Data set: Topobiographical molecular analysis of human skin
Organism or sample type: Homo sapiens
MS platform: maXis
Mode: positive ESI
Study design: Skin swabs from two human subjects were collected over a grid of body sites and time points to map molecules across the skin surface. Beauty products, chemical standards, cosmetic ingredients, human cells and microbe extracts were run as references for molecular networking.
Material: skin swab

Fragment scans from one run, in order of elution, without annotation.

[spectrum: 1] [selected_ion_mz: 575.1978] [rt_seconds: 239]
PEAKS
99.0430=2
107.0847=3
117.0071=4
143.1027=2
160.9962=3
163.0772=2
178.9983=6
197.0073=3
197.1377=2
215.0142=2
238.0326=2
256.0954=2
261.0764=2
261.1078=41
262.1101=6
281.0300=2
291.0363=3
292.0717=2
295.0797=3
313.0568=2
313.1080=3
335.2221=4
337.1029=100
337.3247=3
338.1069=27
340.0685=9
340.1753=3
352.3576=3
358.0794=20
365.1320=2
425.1631=2
456.1125=2
523.3506=3
525.2663=3
533.3120=4
547.3470=2
$$$$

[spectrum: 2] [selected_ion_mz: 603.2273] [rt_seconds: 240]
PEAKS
119.0829=2
121.0632=1
125.0951=1
127.9935=2
135.0705=2
149.1273=1
173.1259=2
177.0509=2
179.0353=2
183.9096=2
185.1330=2
201.0285=2
209.0765=2
215.0667=2
255.1132=1
258.0942=2
261.1068=25
262.1100=8
263.1090=2
276.1552=2
315.0898=1
320.0677=1
358.8774=1
365.1323=100
366.1375=26
367.1415=3
367.2114=1
371.1383=2
379.1013=2
393.1534=2
433.1657=2
457.9486=2
511.2672=1
520.2932=2
566.2242=1
601.2848=4
$$$$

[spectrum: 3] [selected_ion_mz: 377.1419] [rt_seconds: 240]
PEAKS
105.0311=13
125.0595=9
141.1142=19
147.0394=12
149.0569=8
149.0909=9
162.0626=11
163.0816=8
173.0475=8
179.0008=11
181.1216=9
195.0302=9
195.1413=9
197.0057=11
208.9787=9
217.0790=10
226.0646=9
235.0787=8
245.0527=8
256.1208=9
258.0982=100
259.1000=15
269.0453=8
275.1517=8
277.0710=10
280.1141=9
304.1092=8
313.0926=14
343.0857=8
359.2090=12
359.2346=8
362.1125=8
362.2325=8
367.1618=8
374.7089=8
375.2069=13
$$$$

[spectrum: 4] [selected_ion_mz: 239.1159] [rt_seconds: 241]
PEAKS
91.0520=2
97.0664=2
105.0313=44
105.0739=2
106.0376=6
107.0785=2
107.1011=2
111.0789=2
119.0460=2
124.0720=2
137.0882=2
142.0747=2
143.8910=2
147.1141=2
157.0849=2
162.9952=2
163.0732=100
164.0756=13
165.0793=2
175.1486=2
177.0893=3
180.1516=2
204.0502=2
205.1650=2
212.9811=2
219.1480=2
220.1375=2
221.1089=2
231.0540=2
$$$$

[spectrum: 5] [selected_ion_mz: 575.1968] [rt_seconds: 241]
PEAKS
119.0807=3
123.0422=4
127.9507=3
137.0556=4
151.1125=3
155.0829=4
193.1522=3
194.9801=3
229.9070=3
233.1196=4
253.2050=3
259.1684=4
261.1068=36
262.1100=10
263.1161=7
267.0726=3
289.1906=3
309.1572=5
337.1017=100
337.2917=4
338.1039=25
339.1046=5
365.1357=14
367.1375=4
378.1882=3
399.2674=4
401.1288=3
405.1886=4
422.1469=3
427.1452=4
427.4904=3
456.1845=3
465.2055=3
483.2067=3
490.1365=3
521.2502=4
$$$$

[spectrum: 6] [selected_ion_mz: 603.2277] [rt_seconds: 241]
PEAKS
119.0829=4
136.0821=3
152.0966=3
169.9646=3
174.0977=3
181.0466=3
188.8985=3
191.1074=3
197.0092=3
210.0434=3
223.0525=3
227.0580=3
229.1479=4
231.0479=3
251.1119=3
251.1560=3
259.0814=3
261.1056=22
262.1135=4
265.1396=3
266.0663=3
304.7023=4
333.0731=3
346.0712=3
365.1331=100
366.1337=26
367.1442=5
375.1861=3
388.0764=3
407.1680=4
411.1332=3
424.1304=3
473.1249=3
497.1822=5
552.3117=3
601.2323=4
$$$$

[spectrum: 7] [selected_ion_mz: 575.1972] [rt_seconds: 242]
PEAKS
137.0556=2
147.0394=2
148.9865=2
150.0757=3
179.0063=4
183.0909=3
201.1271=2
215.1454=2
229.0878=3
234.0860=2
245.1367=2
261.1071=29
262.1098=5
276.8494=3
298.9789=2
310.0983=2
315.1251=2
337.0363=2
337.1017=100
338.1074=18
339.1070=3
340.0656=8
341.1072=2
358.0729=2
360.0836=3
364.1621=3
365.1339=4
367.2036=3
372.1117=2
454.1401=2
454.2333=2
481.1942=3
519.2596=3
554.3556=3
558.0082=3
573.1860=2
$$$$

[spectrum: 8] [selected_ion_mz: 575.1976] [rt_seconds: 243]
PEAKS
105.0356=4
112.9926=5
160.9902=7
166.0862=4
177.0827=3
179.0027=6
187.0233=4
191.0553=3
197.0122=7
212.9812=3
225.0554=4
239.1412=4
260.9800=4
261.1082=58
262.1071=4
274.0447=3
277.0933=4
295.0846=4
311.0514=3
328.6757=5
331.0263=4
331.0625=4
335.0609=4
337.1029=100
337.1520=4
337.1978=4
338.1067=20
339.0468=4
339.1050=5
340.0713=23
354.9524=4
358.0782=15
401.1130=4
417.7103=4
515.1975=4
537.3442=4
$$$$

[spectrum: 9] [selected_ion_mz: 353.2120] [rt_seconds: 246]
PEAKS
107.0867=17
125.0883=16
145.1002=21
153.0175=16
165.0066=17
182.0941=15
187.1048=17
199.1329=19
209.1137=15
219.1325=17
227.0341=14
234.1163=16
241.1653=17
249.1466=21
251.0741=16
255.1322=15
257.1495=14
258.0973=14
258.1675=18
272.1062=19
280.2172=19
287.1588=16
295.2810=16
317.2496=16
322.0768=16
351.1411=14
351.2111=100
351.3526=13
$$$$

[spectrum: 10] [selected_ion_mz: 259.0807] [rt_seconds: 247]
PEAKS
103.0740=7
105.0392=7
106.0843=22
113.0538=7
117.0694=7
117.0909=12
123.0399=8
132.0925=8
134.0234=6
135.1166=7
139.0669=6
140.1145=7
151.0759=7
155.1423=13
163.0714=21
164.0753=8
176.0444=9
179.0219=8
185.1519=13
193.1190=9
199.0796=7
199.1687=100
200.0711=9
200.1743=14
205.0767=7
205.0967=9
206.0687=7
207.1633=7
209.0706=7
209.1597=6
217.0779=7
225.0761=6
225.1481=7
231.1143=8
243.2244=9
250.0669=7
$$$$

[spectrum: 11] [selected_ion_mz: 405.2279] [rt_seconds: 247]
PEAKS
91.0531=2
97.1000=3
107.0836=3
123.0223=2
125.0917=3
129.0528=2
135.0773=2
143.1056=3
149.0531=2
153.0888=3
171.1002=7
189.1086=10
190.1137=4
199.1337=3
211.1296=2
217.1412=16
223.0940=2
227.1260=18
228.1318=4
229.2322=2
245.1363=22
246.1412=3
247.1453=3
251.0425=2
261.0815=2
263.1556=2
295.1867=2
310.1139=2
313.1923=4
369.2260=25
370.2290=5
387.2346=100
388.2367=18
389.2364=4
390.2516=4
405.2284=2
$$$$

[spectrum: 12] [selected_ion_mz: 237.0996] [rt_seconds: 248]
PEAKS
97.0626=5
105.0313=67
106.0339=8
117.0909=5
118.9961=5
125.0238=4
162.0954=4
163.0731=100
163.1983=5
164.0746=17
175.0776=5
197.0455=5
204.0530=5
204.0900=4
216.1701=5
219.2120=4
221.1118=4
221.1532=4
235.1456=5
$$$$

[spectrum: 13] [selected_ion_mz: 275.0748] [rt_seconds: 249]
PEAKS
105.0331=54
117.0694=51
125.0928=51
130.9252=49
141.0882=49
148.1238=49
153.1233=49
156.0923=51
159.1223=46
167.1075=61
175.1171=61
192.0596=61
193.1218=66
197.0148=49
206.0774=54
215.1366=100
217.0754=59
233.1025=71
243.0741=54
257.0284=54
257.1974=49
259.0852=46
267.0371=49
273.1582=51
273.1956=49
$$$$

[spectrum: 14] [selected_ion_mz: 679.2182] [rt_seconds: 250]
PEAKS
109.0689=3
114.1005=4
121.0632=4
145.0979=4
149.0520=5
167.0745=4
193.1163=4
195.1178=4
211.1312=4
241.0542=4
269.1888=4
277.0843=4
291.1617=4
313.7501=4
337.1017=43
337.1898=5
338.1064=8
365.1328=100
365.1976=4
366.1349=19
367.1389=7
368.1414=5
398.7195=4
437.2177=4
485.1842=4
485.9640=4
522.1768=4
522.2495=4
527.7844=4
532.8757=4
540.7341=4
557.6700=4
579.6774=4
599.2017=4
625.7056=4
677.3439=5
$$$$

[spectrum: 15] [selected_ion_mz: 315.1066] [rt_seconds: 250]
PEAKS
105.0318=23
117.9574=4
118.0740=5
121.0676=6
123.0420=6
139.1068=4
149.0577=100
150.0624=11
150.0927=5
157.1173=6
175.1487=6
177.0893=14
178.0936=4
184.1309=5
197.0093=6
199.1386=5
200.1275=6
203.1113=5
203.1737=5
213.0015=5
213.0508=4
217.1359=5
228.1019=5
233.1075=5
234.1864=6
237.9068=6
245.1056=6
250.1268=6
257.1081=4
262.1472=5
264.0692=6
272.9498=5
291.1075=6
296.1769=5
312.1217=5
313.1585=11
$$$$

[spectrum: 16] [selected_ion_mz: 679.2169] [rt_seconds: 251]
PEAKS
103.0519=5
127.0752=4
174.0689=4
178.0656=5
186.1054=5
187.1375=6
195.0996=4
196.0839=4
258.1516=5
261.1118=4
271.0873=4
285.0739=5
289.1805=4
290.1042=5
312.8598=7
335.1737=4
335.2210=4
337.0326=4
337.1019=71
338.1060=16
340.1055=4
351.2053=5
365.1346=100
366.1358=25
367.1445=6
368.2063=4
419.2191=5
442.2540=4
457.7146=6
472.2519=6
484.9302=4
548.1287=4
610.1036=5
651.9553=6
655.7936=5
670.0498=4
$$$$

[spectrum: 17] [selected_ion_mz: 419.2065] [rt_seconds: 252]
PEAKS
99.0450=4
101.0573=3
105.0331=8
111.0425=14
129.0551=7
137.1045=6
149.0593=5
153.0889=4
156.1072=3
160.1170=4
181.0467=3
191.0670=4
201.1096=100
202.1100=14
204.1241=3
223.0845=4
223.1297=4
225.0852=5
227.1210=3
229.1374=4
231.0752=4
249.1499=4
273.1660=27
274.1684=4
291.1813=11
292.1718=4
310.2734=4
335.1773=4
340.1312=5
343.2072=4
381.1169=4
401.2142=63
402.2197=15
403.2212=5
417.1874=9
417.2517=6
$$$$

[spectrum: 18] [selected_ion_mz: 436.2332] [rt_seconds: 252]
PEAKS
101.0583=18
105.0352=11
111.0429=8
117.0673=8
129.0529=8
129.0709=9
137.0952=10
151.0710=9
155.1027=8
157.1049=10
192.1037=9
201.1095=71
202.1082=16
209.1541=8
213.0886=8
218.1302=8
219.1208=9
235.1328=8
236.0093=8
236.1376=15
237.1316=9
241.0975=8
255.1608=9
273.1689=56
274.1686=8
282.1776=10
311.1986=10
317.1357=18
318.1428=10
369.2523=8
377.1554=43
378.9697=9
401.2148=100
402.2226=20
403.2290=12
433.2524=13
$$$$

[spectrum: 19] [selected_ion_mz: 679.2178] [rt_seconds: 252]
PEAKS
116.9812=4
151.1028=4
163.0740=6
211.1341=5
217.1037=5
222.1182=4
223.0971=4
227.1300=5
231.1386=5
233.1531=5
261.1040=5
267.1539=5
268.9963=4
310.1649=5
326.1861=5
333.1801=5
335.1810=5
337.1026=61
338.1052=8
339.1053=4
340.1069=5
355.0385=5
365.1332=100
365.1868=9
366.1372=28
366.2594=6
367.1400=8
367.1791=7
380.1162=5
398.2313=4
464.2799=5
533.6700=5
559.6202=5
561.6586=5
623.2860=4
656.0024=5
$$$$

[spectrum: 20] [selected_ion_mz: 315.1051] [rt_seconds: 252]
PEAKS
105.0315=26
123.0422=4
139.1467=4
149.0585=100
149.1006=4
150.0611=18
151.0686=5
172.1176=4
177.0872=14
178.0868=4
189.9795=4
203.0858=5
212.1753=4
218.1125=5
227.0611=5
228.0598=4
234.1042=4
237.0398=4
252.0643=4
261.1792=4
280.0808=6
291.1009=3
297.0500=4
313.1570=5
$$$$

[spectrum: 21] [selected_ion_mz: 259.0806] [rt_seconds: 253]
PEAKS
93.0714=70
105.0311=74
113.0898=74
117.0899=74
137.0580=70
139.0693=96
139.1092=85
146.0574=89
146.1223=74
149.0520=93
153.1257=81
163.0714=78
164.0809=70
177.1594=93
178.0682=85
182.1263=70
191.1789=81
198.0347=89
201.1722=81
205.0825=70
217.0807=100
224.0364=74
235.0604=78
240.1291=70
247.0736=81
249.0381=85
257.2467=63
$$$$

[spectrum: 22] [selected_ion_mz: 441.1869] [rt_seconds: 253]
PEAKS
107.0826=40
142.0984=38
145.0979=42
168.0804=38
174.1293=38
179.1124=51
189.1255=58
197.1125=42
199.0965=40
203.0745=51
234.0677=43
234.1468=43
239.1504=38
247.0829=45
247.1327=45
249.1478=38
271.1135=38
277.1836=40
279.1201=40
289.0419=47
294.1514=42
295.0898=43
323.1606=38
325.0739=43
327.1095=38
334.0899=40
336.1754=45
348.1102=47
373.2209=38
378.1071=42
379.1555=40
379.2058=38
400.8860=45
407.0357=38
438.1765=100
439.1749=40
$$$$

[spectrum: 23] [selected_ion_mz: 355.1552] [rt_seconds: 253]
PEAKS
105.0372=24
108.9921=28
109.0627=24
109.1063=32
115.0582=32
158.9794=29
169.0173=24
177.1250=25
179.0007=27
188.1261=35
227.0821=26
235.1266=100
236.0936=28
236.1282=21
237.9828=21
253.1798=24
259.2004=27
267.1864=24
273.1666=22
274.2224=22
278.0814=22
297.0603=28
303.1565=24
319.0991=16
337.1530=22
353.1742=20
353.2314=38
$$$$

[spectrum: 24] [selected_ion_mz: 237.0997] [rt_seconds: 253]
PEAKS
97.0649=7
98.1034=6
99.0667=5
105.0320=39
106.0357=5
115.0734=30
116.0734=6
118.0416=8
119.0143=5
123.0444=4
125.0952=17
136.1262=5
151.1492=5
153.0889=5
155.0012=5
163.0232=5
163.0724=100
164.0777=9
171.9612=5
176.1209=5
179.0007=6
195.1440=7
208.0113=5
215.0695=4
219.1326=4
227.0538=5
$$$$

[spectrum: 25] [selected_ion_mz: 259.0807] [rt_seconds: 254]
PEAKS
104.8559=52
104.9985=37
106.0339=77
107.0826=48
111.0776=56
126.9990=37
137.0935=44
139.0693=44
145.0284=42
145.1218=40
145.9037=40
153.0864=50
153.1233=38
160.9912=38
164.0769=75
165.0815=38
173.0605=54
187.1682=48
193.0473=37
215.0287=37
217.0897=40
227.1690=40
229.0908=46
231.0571=37
232.0221=54
235.0848=100
236.0957=46
239.0555=46
245.1118=44
245.1394=46
257.1783=44
257.2534=31
$$$$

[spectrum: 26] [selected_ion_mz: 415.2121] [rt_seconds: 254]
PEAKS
105.0331=20
105.0617=18
107.0826=33
115.0582=20
116.0541=19
125.0949=66
143.1027=24
147.0273=18
149.0909=18
171.0989=55
187.0723=18
194.0125=21
199.1386=20
227.1240=97
228.1310=20
229.1390=40
233.0438=19
247.1673=18
258.1197=18
259.0923=50
260.0916=27
261.1060=100
262.1187=18
266.1021=22
279.1433=18
323.1840=32
328.1136=20
340.1056=21
340.6558=21
349.0996=18
362.1578=18
377.2648=20
381.1907=18
381.2256=32
397.2116=42
401.2177=22
$$$$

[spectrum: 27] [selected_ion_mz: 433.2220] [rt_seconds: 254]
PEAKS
91.0550=3
109.0876=3
121.0588=3
125.0924=10
140.0417=4
143.0646=4
153.0897=6
171.0995=12
181.0815=3
189.1125=10
200.1330=5
221.0616=3
223.0822=4
227.1265=59
228.1312=8
245.1367=100
245.1803=3
246.1411=16
247.1425=7
257.0630=4
257.1305=3
259.1505=5
270.1094=4
279.1566=3
280.1674=4
297.0672=3
311.1215=4
315.1851=4
335.1591=4
369.2119=3
397.2205=35
398.2168=4
400.2772=3
415.2304=66
416.2389=13
428.0909=3
$$$$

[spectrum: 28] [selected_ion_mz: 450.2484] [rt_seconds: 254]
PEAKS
107.0835=10
125.0924=14
135.0802=8
144.0914=11
147.0804=9
173.0553=9
178.9998=10
197.0986=8
227.1251=73
228.1272=17
229.0788=8
238.1553=8
245.1359=100
246.1381=21
247.1330=8
247.1611=10
249.0934=10
249.1405=8
259.0960=9
263.1396=8
270.1487=9
280.0775=8
295.1035=9
317.1683=8
342.1325=9
361.0841=8
391.2050=9
392.2117=8
397.2185=43
415.2332=57
416.2309=17
417.2309=8
431.2287=14
433.2469=8
440.1201=8
447.2729=15
$$$$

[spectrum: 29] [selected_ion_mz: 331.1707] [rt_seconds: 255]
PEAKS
105.0316=23
106.0339=5
113.0898=5
131.0867=4
147.0731=4
148.9622=5
149.0580=100
150.0620=23
165.0756=7
177.0865=17
178.0933=4
183.0263=5
186.0892=5
187.1212=6
207.0289=5
209.1570=6
212.1406=4
215.1366=4
226.2134=28
228.0809=5
240.0706=7
250.1834=5
253.1355=4
263.0977=6
266.0201=4
283.0399=5
295.1821=4
314.1447=6
315.2698=5
316.1317=4
329.1912=6
$$$$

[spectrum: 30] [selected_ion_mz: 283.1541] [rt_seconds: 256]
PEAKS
101.0614=5
105.0698=7
107.0065=4
107.0480=100
108.0497=5
117.0844=4
121.0620=4
122.1001=4
127.1065=4
131.0457=6
133.0619=7
137.0928=4
142.0770=4
145.1098=4
147.0786=9
151.0026=4
163.0739=5
169.0845=4
179.1416=5
183.0773=4
185.0788=4
189.1249=30
190.1284=9
191.0991=5
213.0885=4
223.0940=4
231.1167=4
237.0795=5
240.2307=4
245.2238=4
249.0556=5
249.1529=4
253.1417=4
257.0634=4
265.1653=4
268.1979=5
$$$$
